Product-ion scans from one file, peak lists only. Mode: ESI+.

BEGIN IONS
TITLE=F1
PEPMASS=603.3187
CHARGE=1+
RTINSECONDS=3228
603.315 999
479.241 613
478.230 393
272.206 363
243.081 167
299.133 158
339.254 157
243.204 150
289.210 144
571.197 133
83.047 126
346.178 117
107.084 114
247.172 103
551.311 97
572.306 97
427.179 94
292.166 93
END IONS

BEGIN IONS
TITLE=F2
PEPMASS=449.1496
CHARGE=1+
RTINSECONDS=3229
393.083 999
337.022 489
394.090 114
163.080 81
349.194 65
320.211 63
297.123 62
118.086 62
111.077 60
422.191 58
431.174 57
205.159 55
119.087 52
261.142 52
332.136 52
395.293 49
409.226 48
432.154 46
END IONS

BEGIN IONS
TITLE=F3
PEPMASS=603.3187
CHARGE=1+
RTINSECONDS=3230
603.318 999
478.230 535
479.238 418
290.216 153
569.220 152
529.167 124
169.082 101
243.206 90
291.222 82
463.274 78
532.269 76
387.160 72
550.323 69
544.251 68
244.212 66
253.140 65
184.067 64
209.074 64
END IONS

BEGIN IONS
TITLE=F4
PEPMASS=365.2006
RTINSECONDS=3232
151.108 999
165.055 832
319.171 778
95.085 777
291.100 705
67.056 682
85.029 663
161.134 574
83.047 567
325.105 560
111.078 533
244.052 507
209.075 495
243.194 492
93.071 485
85.065 460
347.132 451
181.082 437
END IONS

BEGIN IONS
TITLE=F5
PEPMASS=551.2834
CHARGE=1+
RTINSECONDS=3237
375.248 999
551.278 583
184.072 106
376.253 103
357.151 85
417.165 81
104.108 66
375.156 61
519.130 52
358.145 52
375.180 47
74.096 45
452.240 43
438.074 42
311.022 42
453.231 42
107.088 41
479.225 37
END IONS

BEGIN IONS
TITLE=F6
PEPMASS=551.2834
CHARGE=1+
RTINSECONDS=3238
375.249 999
551.281 543
184.070 179
104.107 104
501.181 98
222.154 97
489.869 85
121.104 85
534.312 83
449.194 76
359.212 69
357.151 69
491.136 65
74.097 56
83.084 56
376.254 56
499.111 50
337.202 45
END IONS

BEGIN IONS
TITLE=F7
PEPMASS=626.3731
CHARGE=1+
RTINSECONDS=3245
415.299 999
414.297 215
135.079 182
159.084 134
340.263 125
432.319 116
609.182 98
76.039 96
451.311 95
432.212 94
77.042 94
414.264 93
451.237 92
265.157 91
121.099 82
499.307 81
594.831 77
349.150 75
END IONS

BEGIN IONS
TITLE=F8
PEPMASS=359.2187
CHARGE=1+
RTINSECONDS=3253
217.116 999
69.068 969
153.127 768
210.051 741
318.911 732
99.079 725
124.073 716
86.032 665
169.099 661
119.083 553
191.106 543
57.069 502
211.110 488
95.086 476
55.017 473
109.064 464
292.804 443
93.067 441
END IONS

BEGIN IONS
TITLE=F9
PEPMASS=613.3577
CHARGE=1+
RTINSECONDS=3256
401.305 999
204.085 340
559.324 329
365.281 305
569.224 297
96.964 290
142.938 276
121.102 265
478.200 259
595.243 249
577.330 246
123.113 239
355.261 228
253.191 209
595.219 206
581.245 197
541.096 183
372.164 179
END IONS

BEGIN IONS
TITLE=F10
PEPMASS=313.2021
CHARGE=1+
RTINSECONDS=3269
213.164 999
249.184 969
67.055 925
99.079 878
91.054 681
87.043 661
135.114 651
84.960 641
109.982 631
131.056 606
249.100 582
121.099 580
249.219 529
231.175 521
183.889 520
85.028 478
55.017 473
107.083 463
END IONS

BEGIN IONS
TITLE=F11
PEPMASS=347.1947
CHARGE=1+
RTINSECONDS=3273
217.118 999
301.180 969
109.101 859
131.085 801
113.964 715
97.101 679
329.181 661
99.079 626
203.144 609
283.165 604
215.106 574
315.150 572
233.036 560
229.158 558
155.087 537
207.096 536
183.173 509
255.104 509
END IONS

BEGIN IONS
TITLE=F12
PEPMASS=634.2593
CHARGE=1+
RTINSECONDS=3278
634.269 999
299.161 290
300.165 120
205.120 83
458.184 67
427.170 62
443.161 54
459.326 54
250.125 54
70.085 51
315.150 50
301.134 48
455.187 44
423.291 44
430.181 44
428.171 41
256.139 39
429.181 37
END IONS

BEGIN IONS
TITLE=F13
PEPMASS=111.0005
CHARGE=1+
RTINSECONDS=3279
75.043 999
55.072 827
74.034 345
69.952 206
50.032 185
70.960 150
70.000 146
40.020 144
65.959 129
55.035 126
68.063 125
69.001 124
82.951 124
53.056 96
57.062 86
83.033 60
81.958 57
71.972 57
END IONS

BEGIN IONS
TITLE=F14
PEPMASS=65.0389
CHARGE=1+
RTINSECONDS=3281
64.946 999
65.055 606
64.978 444
END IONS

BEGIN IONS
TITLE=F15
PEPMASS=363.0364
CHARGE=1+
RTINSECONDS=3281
277.023 999
131.029 356
139.018 242
129.004 125
156.098 95
63.001 93
141.014 71
273.173 67
204.204 60
236.180 56
345.219 53
277.103 50
218.087 48
105.087 44
100.009 42
261.987 41
243.118 39
345.268 37
END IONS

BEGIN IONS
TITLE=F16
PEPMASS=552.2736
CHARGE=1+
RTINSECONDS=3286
454.292 999
126.022 375
455.295 182
376.250 149
394.261 132
436.271 60
376.304 44
162.075 30
534.231 27
139.114 26
216.059 26
193.074 22
494.067 22
472.287 21
356.995 20
363.030 20
99.043 20
219.136 19
END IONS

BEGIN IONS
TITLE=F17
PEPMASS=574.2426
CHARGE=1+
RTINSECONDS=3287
476.274 999
454.290 946
574.237 486
142.937 324
455.296 226
440.222 150
529.119 89
380.163 67
477.274 64
398.227 59
108.048 54
137.130 48
484.186 47
556.218 43
454.154 40
187.140 40
556.541 39
479.183 36
END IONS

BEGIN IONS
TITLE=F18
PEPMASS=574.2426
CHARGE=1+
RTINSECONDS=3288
454.292 999
574.238 602
476.272 550
455.292 237
142.936 230
440.224 219
466.198 158
458.266 98
477.274 96
259.097 87
250.099 78
76.037 77
529.128 67
398.290 52
436.273 49
87.044 48
315.137 44
494.278 42
END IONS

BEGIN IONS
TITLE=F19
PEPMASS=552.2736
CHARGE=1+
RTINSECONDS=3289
454.292 999
126.022 195
455.294 158
376.244 64
394.256 57
534.233 33
255.204 28
461.186 27
85.028 26
74.097 24
534.318 24
477.174 23
361.205 20
436.281 19
145.098 19
229.192 18
143.032 18
98.023 18
END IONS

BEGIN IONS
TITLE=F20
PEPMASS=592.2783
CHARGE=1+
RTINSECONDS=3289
416.243 999
399.145 281
148.003 273
547.154 150
512.335 143
417.249 130
400.155 115
401.162 114
283.038 114
123.080 114
151.109 102
286.131 99
547.208 98
398.225 93
302.209 91
551.217 87
101.059 86
453.235 84
END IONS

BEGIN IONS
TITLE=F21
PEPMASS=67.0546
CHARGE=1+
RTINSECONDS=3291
41.039 999
40.020 810
65.038 718
67.053 460
42.216 190
41.218 54
65.073 26
41.062 26
END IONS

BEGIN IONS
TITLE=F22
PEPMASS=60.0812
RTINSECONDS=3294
44.050 999
60.082 402
45.058 201
43.018 60
42.033 15
END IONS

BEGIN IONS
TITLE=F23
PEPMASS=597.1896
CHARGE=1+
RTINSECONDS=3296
403.138 999
204.083 334
404.142 201
285.120 189
235.167 151
402.135 118
186.076 86
421.154 82
168.065 81
311.174 80
478.077 78
569.227 74
459.773 70
422.224 69
361.116 67
199.025 65
562.174 64
401.141 61
END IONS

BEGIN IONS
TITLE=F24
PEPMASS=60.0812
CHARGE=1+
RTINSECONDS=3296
44.050 999
43.018 207
45.058 175
60.078 36
42.033 20
45.022 17
END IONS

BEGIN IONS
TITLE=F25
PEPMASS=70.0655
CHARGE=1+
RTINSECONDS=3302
70.066 999
43.054 189
41.999 129
42.035 70
53.041 21
END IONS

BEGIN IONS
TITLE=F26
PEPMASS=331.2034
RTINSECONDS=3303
85.100 999
299.138 870
43.055 798
172.071 695
175.145 679
57.070 641
283.093 631
271.942 602
203.177 592
134.093 577
111.118 567
137.097 546
95.086 546
299.260 540
286.843 512
107.049 490
169.062 485
233.077 485
END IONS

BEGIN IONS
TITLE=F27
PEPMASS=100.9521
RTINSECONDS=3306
72.937 999
55.935 388
44.050 181
55.055 93
43.018 47
56.941 41
68.943 36
41.039 29
83.085 22
56.965 13
70.066 12
56.058 12
END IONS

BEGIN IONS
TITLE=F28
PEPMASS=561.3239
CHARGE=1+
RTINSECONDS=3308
385.290 999
561.329 356
367.279 170
386.290 143
217.029 85
529.292 69
385.231 69
334.164 67
296.188 50
497.888 50
253.029 47
182.038 45
324.039 44
100.110 40
427.291 40
482.965 39
459.028 39
316.080 39
END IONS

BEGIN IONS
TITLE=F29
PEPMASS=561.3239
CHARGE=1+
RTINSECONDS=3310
385.289 999
561.325 327
367.277 200
485.193 101
386.296 83
293.123 54
280.070 54
74.096 48
297.074 42
167.031 42
355.186 37
199.020 36
453.204 32
184.070 31
323.054 30
70.064 30
253.087 29
331.216 28
END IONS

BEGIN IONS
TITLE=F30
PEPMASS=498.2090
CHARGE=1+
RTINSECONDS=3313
262.064 999
184.074 381
104.107 351
422.189 251
216.058 204
438.218 110
261.056 91
217.065 74
215.050 64
263.066 63
480.309 53
452.220 52
234.066 49
86.097 45
437.218 41
218.073 40
293.085 36
480.230 33
END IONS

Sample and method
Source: Homo sapiens
MS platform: 6545 Q-TOF LC/MS
Study: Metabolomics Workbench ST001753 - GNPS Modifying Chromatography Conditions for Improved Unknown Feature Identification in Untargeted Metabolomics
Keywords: GNPS
